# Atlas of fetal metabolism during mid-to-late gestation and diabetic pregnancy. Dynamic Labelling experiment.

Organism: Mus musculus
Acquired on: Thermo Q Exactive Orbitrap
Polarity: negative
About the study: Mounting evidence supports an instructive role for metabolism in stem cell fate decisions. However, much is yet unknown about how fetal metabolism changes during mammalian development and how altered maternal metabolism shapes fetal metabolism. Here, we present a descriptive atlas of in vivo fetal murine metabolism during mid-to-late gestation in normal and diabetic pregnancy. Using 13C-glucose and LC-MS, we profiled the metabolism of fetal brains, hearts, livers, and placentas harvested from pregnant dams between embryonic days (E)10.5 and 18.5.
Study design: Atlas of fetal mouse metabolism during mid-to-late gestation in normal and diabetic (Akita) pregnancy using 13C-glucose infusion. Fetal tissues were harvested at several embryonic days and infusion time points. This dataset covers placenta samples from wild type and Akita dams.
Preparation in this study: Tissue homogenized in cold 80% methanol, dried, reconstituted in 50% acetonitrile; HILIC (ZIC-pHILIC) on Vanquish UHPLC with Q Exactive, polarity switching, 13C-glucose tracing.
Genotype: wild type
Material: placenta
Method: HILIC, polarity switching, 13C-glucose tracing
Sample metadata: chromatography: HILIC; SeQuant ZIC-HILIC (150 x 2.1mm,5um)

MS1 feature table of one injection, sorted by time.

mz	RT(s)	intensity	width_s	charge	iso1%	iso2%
252.0868	176	3.1e4	47	-	-	-
167.0524	176	2.8e4	68	-	-	-
325.1064	176	2.6e4	54	-	-	-
111.0550	176	2.6e4	48	-	-	-
102.0182	176	1.9e4	67	-	-	-
215.0662	176	1.7e4	41	-	-	-
144.0288	176	1.6e4	40	-	-	-
225.0871	176	1.4e4	51	-	-	-
162.0667	176	1.4e4	41	-	-	-
172.0601	176	1.2e4	71	-	-	-
272.9897	176	8.5e3	27	-	-	-
240.0842	180	6.6e4	64	-	-	-
193.0809	180	5.9e4	40	-	-	-
180.0323	180	5.6e4	51	-	-	-
203.1025	180	4.9e4	61	-	-	-
119.0487	180	3.4e4	40	-	-	-
165.0543	180	3.0e4	27	-	-	-
185.0112	180	2.8e4	17	-	-	-
177.0392	180	2.8e4	20	-	-	-
180.0401	180	2.2e4	37	-	-	-
161.0634	180	2.0e4	57	-	-	-
121.0644	180	1.7e4	33	-	-	-
218.0910	180	1.3e4	54	-	-	-
302.0588	180	1.2e4	20	-	-	-
171.0761	180	1.2e4	31	-	-	-
368.0299	180	1.0e4	23	-	-	-
96.9834	180	1.0e4	40	-	-	-
88.0390	183	1.1e5	37	-	-	-
129.0178	183	7.8e4	24	-	-	-
133.0490	183	4.6e4	44	-	-	-
262.0663	183	2.7e4	57	-	-	-
188.0551	183	2.2e4	57	-	-	-
153.0178	183	2.1e4	17	-	-	-
284.0879	183	1.7e4	23	-	-	-
100.0026	183	1.5e4	44	-	-	-
227.0659	186	4.1e4	20	-	-	-
185.0554	186	3.8e4	43	-	-	-
263.0431	186	3.0e4	17	-	-	-
99.0072	186	2.2e4	27	-	-	-
184.0602	186	1.4e4	48	-	-	-
139.0498	186	1.3e4	27	-	-	-
281.0883	186	1.3e4	24	-	-	-
197.0555	186	1.2e4	17	-	-	-
105.0453	190	1.2e5	17	-	-	-
117.0178	190	1.1e5	30	-	-	-
189.0027	190	6.1e4	27	-	-	-
149.0455	190	6.1e4	27	-	-	-
255.0877	190	2.8e4	30	-	-	-
194.0963	190	2.2e4	20	-	-	-
161.0076	190	1.7e4	13	-	-	-
169.0603	190	1.4e4	37	-	-	-
139.9741	190	1.2e4	37	-	-	-
107.0430	190	1.0e4	47	-	-	-
238.0862	193	7.7e4	26	1	20	-
187.9985	193	4.0e4	23	-	-	-
126.9036	193	2.2e4	74	-	-	-
174.0547	193	2.0e4	16	-	-	-
168.0803	193	1.9e4	77	-	-	-
84.0077	193	1.4e4	71	-	-	-
175.0600	193	1.3e4	34	-	-	-
246.8969	196	9.6e4	46	-	-	-
135.0436	196	8.9e4	27	-	-	-
163.0386	196	8.9e4	23	-	-	-
159.0284	196	7.6e4	26	-	-	-
199.0373	196	3.6e4	27	-	-	-
144.1096	196	2.2e4	20	-	-	-
72.9917	196	1.9e4	13	-	-	-
131.0336	196	1.5e4	51	-	-	-
310.1145	196	1.4e4	16	-	-	-
124.0059	196	1.2e4	57	-	-	-
178.0165	200	7.8e4	30	-	-	-
352.8609	200	5.3e4	46	-	-	-
203.0313	200	4.2e4	20	-	-	-
151.0110	200	3.6e4	13	-	-	-
99.0437	200	2.7e4	71	-	-	-
89.0095	203	6.4e4	20	-	-	-
286.8895	203	6.2e4	46	-	-	-
180.9248	203	5.4e4	49	-	-	-
218.9955	203	5.1e4	13	-	-	-
392.8536	203	4.0e4	46	-	-	-
134.8932	203	2.7e4	46	-	-	-
295.8896	203	2.2e4	30	-	-	-
299.2580	203	1.8e4	63	-	-	-
417.9740	206	7.2e4	107	-	-	-
248.0531	206	5.1e4	39	-	-	-
213.0633	206	3.4e4	36	-	-	-
72.0158	206	3.3e4	20	-	-	-
224.0263	206	2.7e4	26	-	-	-
90.0173	209	1.6e5	30	-	-	-
222.0291	209	7.4e4	26	-	-	-
201.0562	209	7.1e4	30	-	-	-
224.0214	209	5.8e4	36	-	-	-
192.9968	209	5.6e4	23	-	-	-
302.0651	209	4.6e4	26	-	-	-
321.0103	209	4.5e4	116	-	-	-
310.8766	209	4.2e4	136	-	-	-
146.9849	209	3.9e4	142	-	-	-
312.1711	209	3.4e4	136	-	-	-
224.0115	209	3.1e4	49	-	-	-
149.0545	209	3.1e4	63	-	-	-
288.8866	209	2.6e4	40	-	-	-
115.0191	213	1.2e5	26	-	-	-
221.0110	213	1.1e5	20	-	-	-
93.0338	213	9.6e4	26	-	-	-
192.0643	213	8.7e4	23	-	-	-
74.0224	213	5.8e4	23	-	-	-
246.0562	213	5.7e4	50	-	-	-
270.9745	213	5.7e4	23	-	-	-
129.0154	213	4.9e4	23	-	-	-
230.1133	213	4.8e4	30	-	-	-
359.1233	213	3.8e4	29	-	-	-
248.8940	213	3.3e4	46	-	-	-
424.8853	213	3.2e4	107	-	-	-
114.0228	213	2.8e4	26	-	-	-
235.0812	213	2.7e4	20	-	-	-
73.0191	213	2.2e4	23	-	-	-
71.0124	216	1.4e5	30	-	-	-
263.0221	216	6.5e4	13	-	-	-
244.9047	216	5.4e4	146	-	-	-
350.1080	216	4.8e4	36	-	-	-
237.0871	216	4.4e4	36	-	-	-
213.0765	216	3.0e4	96	-	-	-
339.1062	216	2.0e4	36	-	-	-
426.9740	216	1.7e4	100	-	-	-
73.0280	219	1.5e5	26	-	-	-
377.9815	219	9.6e4	133	-	-	-
328.0440	219	6.1e4	23	-	-	-
350.8688	219	4.2e4	104	-	-	-
272.0178	219	3.0e4	139	-	-	-
217.0512	223	7.5e4	10	-	-	-
360.0701	223	6.6e4	26	-	-	-
187.0236	223	3.5e4	20	-	-	-
219.0763	226	6.3e4	30	-	-	-
308.1241	226	6.2e4	33	-	-	-
202.0278	226	5.5e4	33	-	-	-
226.0821	226	4.3e4	29	-	-	-
251.0776	226	2.8e4	19	-	-	-
351.1312	229	1.3e5	10	-	-	-
149.0440	229	8.2e4	23	-	-	-
173.9829	229	5.6e4	19	-	-	-
254.0749	229	4.3e4	13	-	-	-
102.0627	229	3.4e4	158	-	-	-
185.0919	229	2.3e4	29	-	-	-
166.0451	229	2.3e4	23	-	-	-
213.9755	229	1.9e4	13	-	-	-
271.2270	229	1.3e4	48	-	-	-
215.1024	229	1.3e4	16	-	-	-
168.0651	229	1.3e4	32	-	-	-
200.1724	229	1.2e4	52	-	-	-
229.9341	229	1.1e4	23	-	-	-
107.0430	229	1.0e4	26	-	-	-
159.0761	233	9.9e4	16	-	-	-
415.1820	233	3.0e4	19	-	-	-
306.0569	233	2.6e4	13	-	-	-
213.0117	233	2.5e4	13	-	-	-
130.0405	236	6.2e4	16	-	-	-
190.0085	236	3.2e4	36	-	-	-
181.0354	236	1.8e4	19	-	-	-
265.1185	236	1.5e4	19	-	-	-
133.0645	236	1.2e4	55	-	-	-
280.0769	236	1.0e4	13	-	-	-
302.0588	236	9.5e3	13	-	-	-
196.0715	239	9.0e4	29	-	-	-
218.1022	239	7.3e4	29	-	-	-
322.1132	239	7.2e4	32	1	15	-
220.0918	239	5.8e4	36	-	-	-
218.0851	239	5.2e4	36	-	-	-
173.0078	239	5.2e4	16	-	-	-
296.0990	239	5.2e4	32	-	-	-
219.0886	239	4.7e4	32	-	-	-
265.0433	239	4.4e4	23	-	-	-
110.0346	239	3.2e4	36	-	-	-
156.0115	239	3.0e4	29	-	-	-
110.0233	239	2.5e4	149	-	-	-
305.0358	239	1.8e4	19	-	-	-
237.0906	239	1.4e4	16	-	-	-
200.0554	239	1.2e4	26	-	-	-
239.0643	239	8.9e3	16	-	-	-
243.0612	242	1.3e5	22	1	13	-
150.0158	242	1.0e5	32	1	8	-
189.0867	242	9.5e4	19	-	-	-
155.0084	242	7.9e4	19	-	-	-
195.0433	242	6.1e4	16	-	-	-
176.0551	242	2.2e4	23	-	-	-
201.1120	242	2.1e4	39	-	-	-
152.0702	242	2.0e4	146	-	-	-
316.1754	242	1.4e4	26	-	-	-
108.0203	242	1.2e4	48	-	-	-
241.0709	242	1.1e4	36	-	-	-
136.9469	242	8.4e3	13	-	-	-
126.9036	245	1.7e5	13	-	-	-
198.1123	245	8.9e4	29	1	12	-
267.0590	245	3.2e4	22	-	-	-
253.0490	245	2.9e4	20	-	-	-
135.0648	245	2.7e4	23	-	-	-
209.0532	245	2.3e4	23	-	-	-
174.0395	245	2.3e4	19	-	-	-
139.0498	245	2.2e4	22	-	-	-
361.9448	245	1.8e4	26	-	-	-
401.9367	245	1.5e4	19	-	-	-
467.9084	245	1.2e4	19	-	-	-
210.0430	245	1.2e4	16	-	-	-
299.1231	245	1.2e4	17	-	-	-
117.9273	245	1.1e4	32	-	-	-
201.0869	245	1.1e4	29	-	-	-
166.0624	245	1.1e4	26	-	-	-
140.9848	249	1.0e5	16	-	-	-
279.0380	249	6.4e4	20	-	-	-
144.0288	249	5.9e4	23	-	-	-
197.0044	249	4.9e4	20	-	-	-
91.0386	249	3.8e4	23	-	-	-
262.9766	249	3.4e4	17	-	-	-
302.9689	249	3.2e4	17	-	-	-
130.0790	249	2.8e4	20	-	-	-
236.9971	249	2.6e4	17	-	-	-
136.0268	249	2.4e4	13	-	-	-
447.2082	249	2.3e4	39	-	-	-
206.0049	249	1.9e4	13	-	-	-
411.1254	249	1.4e4	29	-	-	-
265.0934	249	1.1e4	13	-	-	-
313.1372	252	6.0e4	13	-	-	-
126.0182	252	5.1e4	23	-	-	-
343.1110	252	5.0e4	17	-	-	-
218.0191	252	4.1e4	13	-	-	-
281.0535	252	3.8e4	13	-	-	-
404.1295	252	3.8e4	16	-	-	-
295.9729	252	3.2e4	29	-	-	-
255.9806	252	2.5e4	39	-	-	-
281.0352	252	2.5e4	13	-	-	-
186.1122	252	2.4e4	152	-	-	-
182.0115	252	2.4e4	16	-	-	-
245.0381	252	2.2e4	26	-	-	-
131.0440	252	2.2e4	33	-	-	-
231.0223	252	2.0e4	13	-	-	-
273.9913	252	2.0e4	16	-	-	-
137.0229	252	1.9e4	42	-	-	-
185.0555	252	1.5e4	26	-	-	-
417.1785	252	1.3e4	13	-	-	-
244.0430	252	1.1e4	13	-	-	-
96.9587	252	9.7e3	36	-	-	-
144.0440	255	1.4e5	20	-	-	-
146.0596	255	1.2e5	16	-	-	-
168.0263	255	1.0e5	23	-	-	-
207.0763	255	8.6e4	16	-	-	-
249.0064	255	7.1e4	13	-	-	-
84.0441	255	3.4e4	23	-	-	-
253.1184	255	3.1e4	20	-	-	-
82.0284	255	3.1e4	58	-	-	-
208.0191	255	3.0e4	20	-	-	-
229.0581	255	2.8e4	16	-	-	-
329.0956	255	2.4e4	13	-	-	-
128.0378	255	2.3e4	20	-	-	-
418.1822	255	1.8e4	67	-	-	-
225.0757	255	1.4e4	39	-	-	-
74.0233	259	1.5e5	26	-	-	-
98.0233	259	1.2e5	29	-	-	-
104.0339	259	5.2e4	23	-	-	-
219.0973	259	3.6e4	32	-	-	-
176.0009	259	3.5e4	13	-	-	-
283.1631	259	3.1e4	13	-	-	-
170.0779	259	2.9e4	16	-	-	-
286.9992	259	1.7e4	16	-	-	-
172.0965	259	1.6e4	16	-	-	-
250.0562	259	1.5e4	26	-	-	-
70.0284	259	1.4e4	16	-	-	-
149.0594	259	1.3e4	35	-	-	-
437.0727	259	1.3e4	26	-	-	-
94.9824	259	1.1e4	29	-	-	-
126.0547	259	1.1e4	51	-	-	-
223.1328	259	1.0e4	45	-	-	-
219.1126	259	9.4e3	35	-	-	-
130.0816	262	7.9e4	13	-	-	-
203.0661	262	6.3e4	26	-	-	-
106.9794	262	5.2e4	13	-	-	-
366.1027	262	4.5e4	32	-	-	-
131.0830	262	3.9e4	35	-	-	-
158.0809	262	3.9e4	44	-	-	-
146.9719	262	3.6e4	13	-	-	-
225.0539	262	3.3e4	26	-	-	-
174.0157	262	2.8e4	16	-	-	-
176.0705	262	2.1e4	26	-	-	-
253.0377	262	1.9e4	19	-	-	-
243.0863	262	1.4e4	19	-	-	-
114.0545	262	1.4e4	36	-	-	-
242.1751	262	1.3e4	55	-	-	-
193.0781	262	1.2e4	13	-	-	-
297.0460	262	1.1e4	55	-	-	-
136.9900	262	9.9e3	26	-	-	-
337.0431	265	1.1e5	29	1	18	-
161.0441	265	9.0e4	26	-	-	-
113.0230	265	9.0e4	23	-	-	-
204.9694	265	6.2e4	16	-	-	-
246.9802	265	4.9e4	16	-	-	-
288.9909	265	4.3e4	16	-	-	-
310.9725	265	2.9e4	13	-	-	-
312.9520	265	2.7e4	13	-	-	-
159.0284	265	2.2e4	22	-	-	-
221.1536	265	2.0e4	113	-	-	-
109.9406	265	1.7e4	133	-	-	-
223.1077	265	1.2e4	22	-	-	-
175.0603	265	9.8e3	49	-	-	-
205.0082	268	9.7e4	19	-	-	-
185.0207	268	6.9e4	26	-	-	-
141.0379	268	6.7e4	13	-	-	-
137.0342	268	4.5e4	38	-	-	-
141.0154	268	4.2e4	25	-	-	-
99.0161	268	3.8e4	16	-	-	-
248.0565	268	2.4e4	13	-	-	-
207.0150	268	2.0e4	13	-	-	-
256.0929	268	1.8e4	19	-	-	-
255.1090	268	1.8e4	32	-	-	-
104.9944	268	1.8e4	13	-	-	-
227.0162	268	1.7e4	12	-	-	-
186.9975	268	1.7e4	16	-	-	-
185.0327	268	1.7e4	16	-	-	-
331.2664	268	1.1e4	48	-	-	-
125.0231	268	1.1e4	29	-	-	-
142.9947	271	1.3e5	28	1	11	21
103.0135	271	1.3e5	22	-	-	-
230.0569	271	1.0e5	16	-	-	-
224.0892	271	1.0e5	25	-	-	-
183.0261	271	8.3e4	25	-	-	-
294.9923	271	6.5e4	19	-	-	-
188.0348	271	6.0e4	22	-	-	-
143.0335	271	5.6e4	54	-	-	-
270.1009	271	5.1e4	28	-	-	-
213.0304	271	4.9e4	12	-	-	-
342.1215	271	3.4e4	16	-	-	-
393.0832	271	3.3e4	13	-	-	-
213.0005	271	3.2e4	12	-	-	-
123.0049	271	2.5e4	19	-	-	-
185.0054	271	2.5e4	16	-	-	-
308.0713	271	2.4e4	22	-	-	-
226.0961	271	2.0e4	22	-	-	-
288.0966	271	1.9e4	19	-	-	-
97.0281	271	1.4e4	48	-	-	-
150.0381	274	1.2e5	16	-	-	-
319.0756	274	1.1e5	12	-	-	-
286.0899	274	8.4e4	28	-	-	-
100.0390	274	7.7e4	22	-	-	-
322.0589	274	4.7e4	12	-	-	-
180.0990	274	4.0e4	25	-	-	-
145.0491	274	3.4e4	122	-	-	-
180.0322	274	3.3e4	47	-	-	-
492.1695	274	3.1e4	13	-	-	-
101.0116	274	2.1e4	16	-	-	-
350.1082	274	1.7e4	22	-	-	-
189.0905	274	1.6e4	22	-	-	-
289.0545	277	1.7e5	22	1	14	-
225.0981	277	7.5e4	16	-	-	-
348.0898	277	6.7e4	25	1	17	26
301.1193	277	5.3e4	22	-	-	-
307.1040	277	4.9e4	19	-	-	-
293.1135	277	4.8e4	34	-	-	-
470.1873	277	4.0e4	15	-	-	-
281.0880	277	3.9e4	18	-	-	-
176.1026	277	3.7e4	16	-	-	-
267.0847	277	2.5e4	18	-	-	-
182.0559	277	2.5e4	25	-	-	-
586.3080	277	2.4e4	12	-	-	-
182.9873	277	2.1e4	51	-	-	-
116.9330	277	2.0e4	143	-	-	-
404.1659	277	2.0e4	41	-	-	-
269.2114	277	1.9e4	140	-	-	-
205.1586	277	1.8e4	139	-	-	-
136.9415	277	1.6e4	133	-	-	-
239.0587	277	1.6e4	113	-	-	-
215.0662	277	1.6e4	22	-	-	-
296.2584	277	1.4e4	140	-	-	-
139.0362	277	1.4e4	16	-	-	-
183.1013	277	1.3e4	130	-	-	-
215.1025	277	1.2e4	13	-	-	-
114.9567	277	1.1e4	133	-	-	-
270.0827	280	1.5e5	21	1	28	29
259.1290	280	1.5e5	40	1	10	-
158.1172	280	1.5e5	25	1	14	21
406.1328	280	1.3e5	21	1	21	-
187.0837	280	1.0e5	40	-	-	-
113.0342	280	6.8e4	22	-	-	-
268.0697	280	5.2e4	21	-	-	-
584.3015	280	5.1e4	15	-	-	-
165.0755	280	4.2e4	18	-	-	-
220.1179	280	3.3e4	31	-	-	-
157.0240	280	3.0e4	15	-	-	-
199.0365	280	2.6e4	22	-	-	-
217.0149	280	2.6e4	12	-	-	-
699.3258	280	2.3e4	15	-	-	-
173.0250	280	2.3e4	12	-	-	-
816.4056	280	1.8e4	12	-	-	-
250.1439	280	1.7e4	136	-	-	-
138.0546	280	1.2e4	116	-	-	-
116.0665	284	1.1e5	22	-	-	-
116.0743	284	8.5e4	12	-	-	-
384.1512	284	8.1e4	18	-	-	-
615.3437	284	7.6e4	18	1	39	-
381.1866	284	6.5e4	18	-	-	-
498.2651	284	5.9e4	15	-	-	-
325.1129	284	5.2e4	25	-	-	-
117.0674	284	4.8e4	25	-	-	-
732.4226	284	4.6e4	15	-	-	-
